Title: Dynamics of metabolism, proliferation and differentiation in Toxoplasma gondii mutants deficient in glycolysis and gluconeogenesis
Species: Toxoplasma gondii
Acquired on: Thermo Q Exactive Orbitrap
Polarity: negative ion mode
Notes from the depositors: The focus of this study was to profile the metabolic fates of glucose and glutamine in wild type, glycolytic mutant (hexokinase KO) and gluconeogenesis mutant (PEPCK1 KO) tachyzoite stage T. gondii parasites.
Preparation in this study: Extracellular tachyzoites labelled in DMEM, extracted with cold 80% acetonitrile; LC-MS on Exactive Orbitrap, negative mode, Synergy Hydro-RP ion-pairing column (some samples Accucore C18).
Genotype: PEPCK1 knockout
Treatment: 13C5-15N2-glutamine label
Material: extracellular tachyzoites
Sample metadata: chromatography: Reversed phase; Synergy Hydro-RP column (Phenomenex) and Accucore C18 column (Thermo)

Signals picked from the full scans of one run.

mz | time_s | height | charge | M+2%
283.137 | 847 | 3.7e5 | - | -
476.278 | 849 | 1.1e6 | 1 | 6
266.103 | 849 | 4.6e5 | 1 | -
524.278 | 850 | 5.2e5 | 1 | 8
500.278 | 852 | 1.3e6 | 1 | 6
619.288 | 852 | 1.4e6 | 1 | 8
136.862 | 854 | 1.5e6 | - | -
241.144 | 855 | 6.8e5 | 1 | -
407.186 | 855 | 4.6e5 | 1 | -
132.867 | 857 | 4.4e6 | - | -
612.330 | 858 | 4.7e5 | 1 | -
315.254 | 860 | 1.5e6 | 1 | -
300.124 | 860 | 1.4e6 | - | -
588.331 | 860 | 1.8e6 | 1 | 7
564.330 | 860 | 6.2e5 | - | -
361.181 | 861 | 9.9e5 | 1 | -
207.102 | 863 | 6.2e5 | - | -
544.966 | 863 | 4.3e5 | - | -
526.294 | 865 | 3.7e5 | 1 | -
313.238 | 865 | 1.5e6 | 1 | 2
578.327 | 866 | 6.9e5 | 1 | -
394.296 | 868 | 4.4e5 | - | -
558.283 | 868 | 5.4e5 | - | -
315.253 | 872 | 1.1e6 | 1 | -
215.164 | 873 | 8.5e5 | 1 | -
614.346 | 873 | 6.5e5 | 1 | 7
255.139 | 875 | 6.4e6 | 1 | 2
857.674 | 875 | 4.2e5 | - | -
361.180 | 877 | 3.7e5 | 1 | -
178.879 | 878 | 1.6e6 | - | -
552.273 | 878 | 4.4e5 | 1 | -
364.252 | 881 | 7.6e5 | 1 | -
528.273 | 881 | 9.7e5 | 1 | 7
180.878 | 881 | 6.6e5 | - | -
103.039 | 884 | 7.0e5 | - | -
590.346 | 884 | 6.4e5 | - | -
277.144 | 885 | 5.0e5 | 1 | -
135.970 | 887 | 4.9e5 | - | -
627.404 | 889 | 1.9e6 | 1 | 17
617.376 | 889 | 6.1e5 | 1 | 48
